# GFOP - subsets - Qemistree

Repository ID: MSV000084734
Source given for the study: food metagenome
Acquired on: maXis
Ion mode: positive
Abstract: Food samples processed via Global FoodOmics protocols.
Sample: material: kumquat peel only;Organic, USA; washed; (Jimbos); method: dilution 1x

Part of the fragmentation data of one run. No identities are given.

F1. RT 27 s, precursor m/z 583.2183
LARGE (50-100%): 303.1043
MEDIUM (15-50%): 141.0514,304.1064
SMALL (0-15%): 185.0419,305.1125

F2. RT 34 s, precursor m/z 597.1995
LARGE (50-100%): 303.1035
MEDIUM (15-50%): 317.0822
SMALL (0-15%): 304.1084,315.1041

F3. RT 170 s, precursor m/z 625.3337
LARGE (50-100%): 622.0287
MEDIUM (15-50%): 623.0314
SMALL (0-15%): 477.9886,540.0054,558.0166

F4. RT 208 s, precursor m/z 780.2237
LARGE (50-100%): 663.1899,765.2184
MEDIUM (15-50%): 159.0631,383.1156,395.1115,461.1455,563.1700,589.1219,693.2009,747.2098,766.2174
SMALL (0-15%): 400.0994,431.1268,559.1149,603.1683,664.2089,729.2047

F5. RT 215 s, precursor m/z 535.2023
LARGE (50-100%): 207.0643
MEDIUM (15-50%): 175.0373
SMALL (0-15%): 147.0412,176.0420,208.0677,369.1157

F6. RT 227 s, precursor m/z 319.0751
LARGE (50-100%): 107.0486
MEDIUM (15-50%): 291.0183,297.0266,309.0266
SMALL (0-15%): 108.0540,109.0274,127.0398,202.0346,226.0367,235.0407,243.0189,249.0066,255.0179,261.0041,267.0120,268.0195,273.0077,277.0520,279.0150,283.0143,285.0266,310.0300

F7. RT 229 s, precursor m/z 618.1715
LARGE (50-100%): 540.0048,603.1694
MEDIUM (15-50%): 393.9728,413.9769,415.0702,455.9863,475.9909,477.9898,501.1366,531.1476,558.0172,585.1574
SMALL (0-15%): 331.9529,351.9602,385.0577,415.9710,427.0705,445.0788,483.1271,513.1369,517.1026,604.1718

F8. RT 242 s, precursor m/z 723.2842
LARGE (50-100%): 441.1878,665.2427
MEDIUM (15-50%): 203.0526,442.1895,485.1761,486.1799,621.2548,622.2565,666.2492,723.2836
SMALL (0-15%): 204.0554,271.0597,321.1422,389.1559,423.1773,443.1883,467.1698,503.1925,547.1431,603.2526,647.2313,667.2406

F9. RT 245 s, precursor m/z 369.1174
LARGE (50-100%): 175.0368,207.0626
MEDIUM (15-50%): 147.0408
SMALL (0-15%): 119.0489,176.0371,177.0065,184.1508,208.0669

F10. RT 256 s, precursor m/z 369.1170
LARGE (50-100%): 147.0432,175.0377,207.0636
MEDIUM (15-50%): 119.0485,208.0668
SMALL (0-15%): 157.0368,176.0393,179.0677

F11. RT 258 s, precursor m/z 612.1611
LARGE (50-100%): 469.1099
MEDIUM (15-50%): 451.1003
SMALL (0-15%): 327.0871,349.0678,379.0788,383.0454,401.0549,402.0567,413.0547,419.0628,420.0669,431.0644,433.0912,443.0650,452.1024,470.1146,485.0730,495.1258,503.0866

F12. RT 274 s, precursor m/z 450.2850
LARGE (50-100%): 228.0853
MEDIUM (15-50%): 154.0478
SMALL (0-15%): 155.0501,180.0639,210.0757,229.0897,285.0735,432.2745

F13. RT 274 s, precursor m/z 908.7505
LARGE (50-100%): 285.0740
MEDIUM (15-50%): 649.1436
SMALL (0-15%): 286.0771,593.1880,594.1890,615.1656,631.1351,650.1477,667.1533

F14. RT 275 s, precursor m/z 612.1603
LARGE (50-100%): 285.0745
MEDIUM (15-50%): 286.0782,287.0886,331.0969,359.0431,377.0525
SMALL (0-15%): 153.0168,301.0693,302.0723,307.0598,323.0224,341.0327,360.0476,361.0588,379.0683,469.1113,485.0753,503.0840,505.1051

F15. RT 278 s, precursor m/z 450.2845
LARGE (50-100%): 228.0851
MEDIUM (15-50%): 154.0484,210.0748
SMALL (0-15%): 138.0550,155.0514,180.0641,229.0888

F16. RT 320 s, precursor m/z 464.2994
LARGE (50-100%): 228.0851
MEDIUM (15-50%): 154.0486
SMALL (0-15%): 155.0519,180.0633,210.0748,229.0892

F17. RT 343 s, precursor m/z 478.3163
LARGE (50-100%): 228.0853
MEDIUM (15-50%): 154.0491
SMALL (0-15%): 155.0507,180.0641,210.0748,229.0881

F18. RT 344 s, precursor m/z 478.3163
LARGE (50-100%): 228.0850
MEDIUM (15-50%): 154.0489
SMALL (0-15%): 164.0699,180.0651,210.0752,229.0882

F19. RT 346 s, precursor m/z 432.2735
LARGE (50-100%): 154.0483,228.0851
MEDIUM (15-50%): 210.0748
SMALL (0-15%): 109.1012,138.0875,180.0609,229.0864,432.2711

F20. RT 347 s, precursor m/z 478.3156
LARGE (50-100%): 228.0855
MEDIUM (15-50%): 154.0485
SMALL (0-15%): 210.0744,229.0882

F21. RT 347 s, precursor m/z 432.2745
LARGE (50-100%): 154.0486,228.0851
MEDIUM (15-50%): 210.0745
SMALL (0-15%): 138.0545,155.0535,180.0625,192.0645,229.0913

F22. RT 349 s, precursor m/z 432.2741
LARGE (50-100%): 154.0488,228.0860
MEDIUM (15-50%): 210.0750
SMALL (0-15%): 138.0537,155.0529,164.0697,180.0657,229.0884

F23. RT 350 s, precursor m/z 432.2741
LARGE (50-100%): 154.0485,228.0854
MEDIUM (15-50%): 210.0752
SMALL (0-15%): 138.0538,138.0907,155.0526,164.0691,180.0637,192.0641,229.0892

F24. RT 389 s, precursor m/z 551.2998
LARGE (50-100%): 551.2977
SMALL (0-15%): 431.2154,449.2260,450.2318,491.2814,507.3168,533.2916

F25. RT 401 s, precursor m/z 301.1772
LARGE (50-100%): 178.0487
MEDIUM (15-50%): 134.0360,135.0431,257.1537
SMALL (0-15%): 133.0279,136.0456,150.0534,151.0410,159.0777,179.0517,189.0879,192.0660,201.0885,258.1537

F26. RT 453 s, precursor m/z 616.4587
LARGE (50-100%): 540.0064,616.4539
MEDIUM (15-50%): 393.9704,413.9775,419.3290,455.9951,457.9851,475.9943,477.9913,539.4111,558.0181
SMALL (0-15%): 137.1349

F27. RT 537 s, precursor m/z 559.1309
LARGE (50-100%): 559.1315
SMALL (0-15%): 223.0646,225.0432,287.0069,299.0592,301.0607,356.0735,357.0634,358.0653,359.0602,361.0255

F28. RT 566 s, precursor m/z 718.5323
LARGE (50-100%): 577.5195
MEDIUM (15-50%): 148.9964,573.4871,575.4998,578.5219,595.4658,597.4838
SMALL (0-15%): 95.0833,183.0385,239.2361,265.2523,313.2681,314.2740,465.2376,574.4975,576.5142,579.5245,589.5075,590.4955,593.5115,599.5038,621.4885

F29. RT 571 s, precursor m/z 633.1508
LARGE (50-100%): 633.1499
MEDIUM (15-50%): 357.0659
SMALL (0-15%): 167.0554,223.0613,224.0626,225.0589,285.0114,286.0102,287.0076,299.0595,300.0609,301.0593,355.0691,356.0748,358.0670,359.0678,361.0236,371.0994,373.1017,374.0998,375.0751,431.0901

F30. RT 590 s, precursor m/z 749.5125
LARGE (50-100%): 148.9959,575.5046
MEDIUM (15-50%): 576.5063,601.5194,621.4863,623.5015,624.5083,746.4796,747.4897,749.5084
SMALL (0-15%): 123.1149,167.0066,263.2359,337.2760,467.2559,469.2674,577.5135,599.5035,600.5037,602.5158,603.5289,622.4855

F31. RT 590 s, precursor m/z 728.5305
LARGE (50-100%): 599.5013,601.5181
MEDIUM (15-50%): 148.9960,183.0402,337.2724,600.5056,602.5255,603.5305,725.4963
SMALL (0-15%): 81.0693,95.0846,109.1024,135.1154,150.0025,245.2254,263.2359,265.2521,319.2665,339.2899,576.5085,577.5071,726.5129

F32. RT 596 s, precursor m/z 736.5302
LARGE (50-100%): 736.5343
SMALL (0-15%): 148.9949,164.9698

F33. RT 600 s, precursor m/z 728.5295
LARGE (50-100%): 601.5189
MEDIUM (15-50%): 148.9955,599.5025,600.5073,602.5226,725.4985
SMALL (0-15%): 95.0842,97.1008,109.1002,121.1014,123.1171,135.1144,161.1314,183.0409,263.2359,265.2524,337.2708,339.2879,577.5112,598.4915,603.5262,726.5084

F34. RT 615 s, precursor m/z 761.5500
LARGE (50-100%): 575.5037
MEDIUM (15-50%): 184.0719,576.5064
SMALL (0-15%): 183.0401,185.0765,239.2365,263.2354,313.2676,337.2732,577.5139,634.5834,758.5710

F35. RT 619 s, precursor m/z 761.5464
LARGE (50-100%): 575.5042
MEDIUM (15-50%): 184.0717,576.5065
SMALL (0-15%): 183.0403,239.2356,263.2363,313.2708,337.2700,577.5118,759.5695

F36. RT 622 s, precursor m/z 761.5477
LARGE (50-100%): 575.5028
MEDIUM (15-50%): 184.0719,576.5079
SMALL (0-15%): 183.0406,239.2351,263.2358,313.2740,337.2731,577.5112

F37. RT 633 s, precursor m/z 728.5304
LARGE (50-100%): 601.5189
MEDIUM (15-50%): 599.5014,602.5232
SMALL (0-15%): 81.0706,95.0845,109.1006,121.1005,123.1156,135.1157,137.1308,148.9959,183.0393,245.2261,263.2364,265.2516,337.2723,339.2882,577.5099,600.5048,603.5269,725.5000

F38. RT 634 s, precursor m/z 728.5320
LARGE (50-100%): 601.5187
MEDIUM (15-50%): 599.4990,602.5224
SMALL (0-15%): 95.0852,109.1000,121.0999,135.1158,137.1307,148.9966,161.1297,183.0396,263.2351,265.2517,337.2721,338.2780,339.2887,577.5194,600.5058,603.5272,725.5013

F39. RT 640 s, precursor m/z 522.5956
LARGE (50-100%): 522.5981
SMALL (0-15%): 381.3262

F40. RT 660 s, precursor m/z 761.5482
LARGE (50-100%): 575.5033
MEDIUM (15-50%): 576.5058
SMALL (0-15%): 109.1013,183.0416,184.0689,239.2363,263.2320,313.2719,577.5073

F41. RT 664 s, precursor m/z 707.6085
LARGE (50-100%): 707.6061
SMALL (0-15%): 577.5114,578.5089,705.4872,705.5861

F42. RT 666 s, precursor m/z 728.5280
LARGE (50-100%): 601.5190
MEDIUM (15-50%): 599.4992,602.5210
SMALL (0-15%): 95.0852,109.0991,121.1019,123.1161,135.1159,148.9963,183.0394,263.2361,265.2483,337.2737,339.2871,577.5083,600.5047,603.5267,685.4362,725.4984,726.5028

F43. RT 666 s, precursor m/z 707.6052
LARGE (50-100%): 707.6099
MEDIUM (15-50%): 578.5139
SMALL (0-15%): 576.5054,705.6002

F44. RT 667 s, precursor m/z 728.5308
LARGE (50-100%): 601.5180
MEDIUM (15-50%): 599.4984,602.5222
SMALL (0-15%): 95.0857,109.1005,121.1003,135.1148,148.9955,149.1313,183.0399,247.2387,263.2360,265.2507,337.2723,339.2871,577.5113,598.4891,600.5058,603.5237,685.4319,725.5023

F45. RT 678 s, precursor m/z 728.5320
LARGE (50-100%): 601.5182
MEDIUM (15-50%): 599.4999,602.5226
SMALL (0-15%): 95.0855,109.1009,135.1124,148.9968,183.0416,263.2346,265.2524,337.2727,339.2862,577.5120,598.4852,600.5076,603.5264,685.4384,686.4343,725.5001,726.4987

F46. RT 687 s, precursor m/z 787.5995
LARGE (50-100%): 187.0355,787.6017
MEDIUM (15-50%): 601.5201,623.5513,785.5538,786.0524
SMALL (0-15%): 124.0862,184.0715,188.0372,338.1672,339.2922,575.5024,602.5248,659.6042,660.6104

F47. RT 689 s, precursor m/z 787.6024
LARGE (50-100%): 187.0349,787.6030
MEDIUM (15-50%): 601.5192
SMALL (0-15%): 124.0888,184.0723,188.0384,205.0468,265.2504,575.5163,602.5233,603.5294,623.5515,624.5499,785.5538,786.0543

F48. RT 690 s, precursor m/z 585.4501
LARGE (50-100%): 585.4495
SMALL (0-15%): 529.3909

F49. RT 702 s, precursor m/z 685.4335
LARGE (50-100%): 685.4359
SMALL (0-15%): 683.4312

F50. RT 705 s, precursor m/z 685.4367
LARGE (50-100%): 685.4357

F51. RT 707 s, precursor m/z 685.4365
LARGE (50-100%): 685.4361

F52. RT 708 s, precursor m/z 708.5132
LARGE (50-100%): 495.2654,551.3284,607.3892,608.3945,663.4568
MEDIUM (15-50%): 439.2016,496.2686,552.3335,664.4550
SMALL (0-15%): 553.3320,607.3232,609.3929,665.4602,687.4667

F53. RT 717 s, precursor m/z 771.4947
LARGE (50-100%): 771.4921
MEDIUM (15-50%): 769.4764
SMALL (0-15%): 170.9782,325.2120,327.2246,467.2497,469.2682,489.2315,490.2445,491.2500

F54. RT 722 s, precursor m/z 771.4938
LARGE (50-100%): 771.4917
MEDIUM (15-50%): 769.4746
SMALL (0-15%): 165.0514,170.9791,325.2098,327.2238,467.2466,469.2719,489.2372,491.2532

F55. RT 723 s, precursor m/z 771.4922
LARGE (50-100%): 771.4901
MEDIUM (15-50%): 769.4735
SMALL (0-15%): 170.9799,325.2110,326.2132,327.2270,467.2538,469.2643,489.2374,490.2390,491.2481,768.4680

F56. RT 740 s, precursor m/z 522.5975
LARGE (50-100%): 522.5966

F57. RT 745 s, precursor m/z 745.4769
LARGE (50-100%): 745.4776
MEDIUM (15-50%): 148.9957,601.5158,623.4995
SMALL (0-15%): 135.1142,170.9786,301.2072,325.2115,326.2125,443.2497,465.2256,467.2475,468.2585,469.2634,487.2816,489.2354,490.2365,602.5225,619.4676,621.4858,624.5109,743.4680

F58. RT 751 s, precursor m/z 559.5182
LARGE (50-100%): 559.5179
SMALL (0-15%): 559.4236

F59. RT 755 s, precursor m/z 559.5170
LARGE (50-100%): 559.5177
SMALL (0-15%): 557.4393

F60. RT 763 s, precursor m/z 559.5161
LARGE (50-100%): 559.5178
SMALL (0-15%): 235.1305

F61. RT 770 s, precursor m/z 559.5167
LARGE (50-100%): 559.5173
SMALL (0-15%): 559.4309

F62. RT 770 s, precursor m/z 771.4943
LARGE (50-100%): 769.4761,771.4923
SMALL (0-15%): 148.9938,170.9773,325.2064,326.2164,327.2247,467.2550,469.2653,489.2360,490.2294,491.2449,649.5239,769.5568,769.6619

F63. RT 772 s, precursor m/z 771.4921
LARGE (50-100%): 769.4766,771.4914
MEDIUM (15-50%): 325.2117,467.2536,489.2354
SMALL (0-15%): 170.9786,327.2246,433.2109,469.2731,490.2400,491.2518

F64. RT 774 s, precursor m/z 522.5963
LARGE (50-100%): 522.5972
SMALL (0-15%): 173.9892

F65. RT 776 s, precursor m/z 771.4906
LARGE (50-100%): 769.4789,771.4938
MEDIUM (15-50%): 489.2350
SMALL (0-15%): 170.9781,325.2082,326.2118,327.2223,467.2565,469.2710,490.2373,491.2548

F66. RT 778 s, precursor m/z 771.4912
LARGE (50-100%): 769.4771,771.4915
MEDIUM (15-50%): 325.2118
SMALL (0-15%): 170.9766,327.2296,433.2097,467.2552,468.2586,469.2674,489.2362,490.2336,491.2493,649.5145,769.5995
